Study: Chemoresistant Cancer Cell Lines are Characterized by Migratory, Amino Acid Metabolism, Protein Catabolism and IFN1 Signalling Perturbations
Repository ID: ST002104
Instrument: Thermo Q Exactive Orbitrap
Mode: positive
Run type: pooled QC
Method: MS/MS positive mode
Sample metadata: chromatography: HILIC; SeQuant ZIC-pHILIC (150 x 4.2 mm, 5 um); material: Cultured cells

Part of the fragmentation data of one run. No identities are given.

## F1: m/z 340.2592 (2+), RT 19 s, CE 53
VS (> 50 %): 100.1122, 340.2593, 276.7278, 210.1490 | S (20–50 %): 343.3065, 227.1753, 182.1540, 277.2293, 213.1779, 452.3601, 209.1651, 83.0856, 331.2538 | M (5–20 %): 111.0442, 326.2803, 163.6438, 82.0653, 453.3515

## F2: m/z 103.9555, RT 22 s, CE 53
VS (> 50 %): 62.9292

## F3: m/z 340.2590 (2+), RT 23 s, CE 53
VS (> 50 %): 100.1122, 340.2592, 276.7277, 210.1489 | S (20–50 %): 343.3063, 227.1753, 277.2290, 182.1540, 213.1779, 452.3594, 209.1646 | M (5–20 %): 83.0856, 331.2540, 55.0544, 111.0442, 128.0706, 82.0652, 331.7559

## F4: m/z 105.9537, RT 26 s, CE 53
VS (> 50 %): 64.9274 | W (≤ 5 %): 88.0759, 70.0652

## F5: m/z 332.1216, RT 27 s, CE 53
VS (> 50 %): 291.0952, 332.1220 | S (20–50 %): 62.9292, 233.9146, 210.8988, 64.9274, 290.1002, 273.0847 | M (5–20 %): 187.8830, 314.1113, 292.0982, 212.8974, 98.9841, 308.7973, 235.9131 | W (≤ 5 %): 80.0495, 272.0891, 91.0544

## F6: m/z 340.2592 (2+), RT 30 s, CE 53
VS (> 50 %): 100.1123, 276.7277 | S (20–50 %): 210.1491, 277.2293, 340.2596, 343.3067, 227.1752, 182.1540, 213.1779 | M (5–20 %): 209.1651, 83.0856, 344.3096, 452.3600, 331.7558, 211.1524, 111.0442, 227.6767, 82.0652

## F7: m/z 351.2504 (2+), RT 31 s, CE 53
VS (> 50 %): 351.2505 | S (20–50 %): 342.2432, 100.1121 | M (5–20 %): 210.1491, 55.0544, 92.0609, 287.7180, 474.3391, 62.9293, 365.2882, 83.0854, 258.8498, 128.9538, 74.0964, 256.8512, 82.0650, 209.1651 | W (≤ 5 %): 298.8429

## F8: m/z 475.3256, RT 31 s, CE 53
VS (> 50 %): 475.3253 | W (≤ 5 %): 89.0597, 133.0866, 52.9253, 453.3453, 459.2799, 249.1570, 196.1112, 320.1878, 77.0416, 173.1989, 62.9293

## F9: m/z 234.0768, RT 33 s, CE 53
VS (> 50 %): 210.8988, 187.8828, 62.9292 | M (5–20 %): 169.8718, 192.8876 | W (≤ 5 %): 151.8614

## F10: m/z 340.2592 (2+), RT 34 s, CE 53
VS (> 50 %): 100.1123, 340.2593, 276.7278, 210.1490 | S (20–50 %): 343.3064, 182.1541, 213.1781, 227.1753, 452.3596, 277.2293, 209.1650, 331.2542, 83.0856 | M (5–20 %): 55.0545, 111.0442, 163.6437, 82.0651, 128.0708

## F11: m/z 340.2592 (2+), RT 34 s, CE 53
VS (> 50 %): 100.1122, 276.7277, 340.2592, 210.1491 | S (20–50 %): 343.3064, 213.1780, 227.1753, 182.1539, 277.2292, 452.3592, 209.1648, 331.2540 | M (5–20 %): 83.0856, 111.0442, 82.0652, 128.0708, 163.6437, 344.3098

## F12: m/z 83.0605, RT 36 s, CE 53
VS (> 50 %): 83.0605 | M (5–20 %): 56.0496, 59.7676, 78.8623, 60.2738, 52.1386, 72.6845

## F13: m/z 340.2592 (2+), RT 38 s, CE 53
VS (> 50 %): 100.1122, 340.2593, 276.7277, 210.1490 | S (20–50 %): 343.3065, 227.1753, 182.1540, 277.2290, 213.1779, 209.1649, 83.0856, 452.3596 | M (5–20 %): 331.2541, 111.0442, 344.3098, 326.2803, 55.0545, 82.0653

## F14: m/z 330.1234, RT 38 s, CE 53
VS (> 50 %): 289.0968, 330.1233, 305.8258, 64.9274 | S (20–50 %): 282.8099, 191.8792, 214.8951, 271.0865, 62.9292 | M (5–20 %): 312.1129, 290.1003, 98.9843, 287.8146, 237.9108 | W (≤ 5 %): 306.8288

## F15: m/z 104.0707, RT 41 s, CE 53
VS (> 50 %): 62.9292

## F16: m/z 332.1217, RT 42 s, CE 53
VS (> 50 %): 291.0951, 332.1219 | S (20–50 %): 233.9145, 62.9292, 290.1000, 210.8990, 273.0848 | M (5–20 %): 64.9274, 292.0978, 187.8829, 314.1116, 235.9134, 308.7975, 212.8975 | W (≤ 5 %): 91.0543, 98.9843

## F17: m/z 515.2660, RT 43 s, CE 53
VS (> 50 %): 515.2659 | M (5–20 %): 62.9292, 497.2561, 235.9133, 64.9272, 189.8814, 495.2399, 212.8975, 233.9146 | W (≤ 5 %): 144.9827, 479.2437, 210.8979, 133.9659, 477.2261, 214.8950, 498.2554, 237.9107, 389.7400

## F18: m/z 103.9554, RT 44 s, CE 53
VS (> 50 %): 62.9292

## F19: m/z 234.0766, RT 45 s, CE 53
VS (> 50 %): 210.8988, 62.9292, 187.8829 | M (5–20 %): 169.8719, 192.8876

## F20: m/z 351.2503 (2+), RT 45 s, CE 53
VS (> 50 %): 351.2501 | S (20–50 %): 100.1123 | M (5–20 %): 342.2451, 210.1492, 55.0544, 92.0586, 287.7183, 342.7453, 256.8518, 474.3375, 182.1544, 128.9533, 298.8423, 475.3357, 62.9289, 209.1636, 91.0540, 83.0855

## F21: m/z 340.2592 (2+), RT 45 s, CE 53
VS (> 50 %): 100.1122, 276.7276, 210.1490 | S (20–50 %): 277.2292, 340.2591, 343.3063, 182.1540, 227.1752, 213.1779, 452.3594 | M (5–20 %): 209.1648, 83.0855, 344.3095, 211.1524, 111.0442, 453.3596, 331.7557, 213.6797

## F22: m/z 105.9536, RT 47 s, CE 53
VS (> 50 %): 64.9274 | W (≤ 5 %): 88.0757, 62.9292

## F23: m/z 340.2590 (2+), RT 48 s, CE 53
VS (> 50 %): 100.1122, 276.7277, 340.2594, 210.1489 | S (20–50 %): 343.3063, 227.1752, 182.1540, 213.1780, 277.2292, 209.1648, 83.0856, 331.2543, 452.3594 | M (5–20 %): 111.0442, 55.0544, 326.2798, 82.0652, 128.0707

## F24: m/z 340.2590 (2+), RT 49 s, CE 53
VS (> 50 %): 100.1122, 340.2592, 276.7276, 210.1489, 343.3062 | S (20–50 %): 227.1753, 182.1539, 277.2291, 213.1778, 452.3591, 209.1647, 331.2538 | M (5–20 %): 83.0856, 111.0442, 326.2794, 82.0652, 110.0601, 331.7551

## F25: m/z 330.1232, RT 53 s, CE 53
VS (> 50 %): 289.0968, 330.1233, 305.8257, 64.9274 | S (20–50 %): 282.8098, 191.8792, 62.9292, 214.8952, 271.0865 | M (5–20 %): 312.1129, 290.1002, 98.9844, 287.8146, 237.9106 | W (≤ 5 %): 306.8289

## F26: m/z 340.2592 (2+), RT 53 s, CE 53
VS (> 50 %): 100.1122, 340.2591, 276.7277, 210.1488 | S (20–50 %): 343.3064, 227.1750, 277.2293, 182.1539, 213.1779, 452.3593, 209.1648, 83.0856, 331.2538 | M (5–20 %): 111.0442, 55.0544, 326.2801, 82.0652, 128.0705

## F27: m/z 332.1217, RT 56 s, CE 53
VS (> 50 %): 291.0953, 332.1218 | S (20–50 %): 233.9147, 62.9292, 210.8987, 290.1005, 64.9274, 273.0850 | M (5–20 %): 187.8829, 314.1106, 292.0983, 235.9123, 244.1336, 212.8970, 98.9843, 308.7973 | W (≤ 5 %): 80.0494, 91.0543

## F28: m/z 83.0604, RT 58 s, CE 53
VS (> 50 %): 83.0604 | M (5–20 %): 56.0498, 78.3115, 50.3881, 67.2675

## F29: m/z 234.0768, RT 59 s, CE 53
VS (> 50 %): 210.8988, 187.8828, 62.9292 | M (5–20 %): 169.8719, 192.8875

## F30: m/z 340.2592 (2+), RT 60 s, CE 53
VS (> 50 %): 100.1122, 276.7277, 210.1490 | S (20–50 %): 277.2293, 340.2592, 343.3065, 227.1752, 182.1540, 452.3597, 83.0856 | M (5–20 %): 209.1649, 213.1779, 344.3096, 331.7554, 453.3602, 111.0442, 211.1521, 101.1155
